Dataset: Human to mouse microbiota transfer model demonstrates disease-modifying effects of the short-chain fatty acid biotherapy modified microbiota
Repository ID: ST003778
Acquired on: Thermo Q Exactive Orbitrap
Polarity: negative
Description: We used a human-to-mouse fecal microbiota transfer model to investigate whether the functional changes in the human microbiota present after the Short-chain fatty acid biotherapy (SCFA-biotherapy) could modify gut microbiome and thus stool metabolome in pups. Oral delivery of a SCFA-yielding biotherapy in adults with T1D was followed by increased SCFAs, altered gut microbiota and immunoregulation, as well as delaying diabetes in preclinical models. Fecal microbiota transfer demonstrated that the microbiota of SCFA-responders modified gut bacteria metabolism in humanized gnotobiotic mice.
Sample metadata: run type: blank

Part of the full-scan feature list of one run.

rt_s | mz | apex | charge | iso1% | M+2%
1253 | 382.845 | 3.0e4 | - | - | -
1254 | 247.931 | 3.6e4 | - | - | -
1254 | 582.749 | 2.9e4 | - | - | -
1254 | 416.816 | 2.9e4 | - | - | -
1255 | 368.850 | 5.5e4 | - | - | -
1256 | 428.824 | 8.3e4 | - | - | -
1256 | 307.883 | 2.9e4 | - | - | -
1257 | 595.751 | 2.8e4 | - | - | -
1259 | 309.893 | 4.0e4 | - | - | -
1259 | 298.386 | 3.7e4 | - | - | -
1259 | 451.812 | 3.6e4 | - | - | -
1259 | 575.760 | 3.0e4 | - | - | -
1259 | 421.833 | 2.9e4 | - | - | -
1260 | 508.773 | 3.0e4 | - | - | -
1261 | 534.784 | 4.1e4 | - | - | -
1261 | 550.760 | 3.1e4 | - | - | -
1262 | 553.768 | 3.8e4 | - | - | -
1262 | 290.397 | 3.0e4 | - | - | -
1262 | 280.873 | 2.9e4 | - | - | -
1263 | 594.747 | 3.4e4 | - | - | -
1263 | 656.724 | 3.2e4 | - | - | -
1263 | 348.873 | 3.2e4 | - | - | -
1263 | 90.962 | 3.0e4 | - | - | -
1263 | 342.879 | 2.9e4 | - | - | -
1263 | 556.775 | 2.9e4 | - | - | -
1265 | 603.742 | 4.3e4 | - | - | -
1265 | 398.827 | 3.6e4 | - | - | -
1265 | 604.743 | 3.2e4 | - | - | -
1266 | 533.775 | 3.3e4 | - | - | -
1266 | 546.778 | 2.9e4 | - | - | -
1267 | 504.792 | 3.2e4 | - | - | -
1268 | 360.863 | 3.4e4 | - | - | -
1268 | 554.768 | 3.0e4 | - | - | -
1268 | 678.714 | 3.0e4 | - | - | -
1269 | 586.754 | 3.0e4 | - | - | -
1270 | 383.852 | 3.3e4 | - | - | -
1270 | 376.837 | 3.0e4 | - | - | -
1270 | 625.737 | 2.9e4 | - | - | -
1271 | 365.842 | 4.5e4 | - | - | -
1271 | 224.948 | 2.9e4 | - | - | -
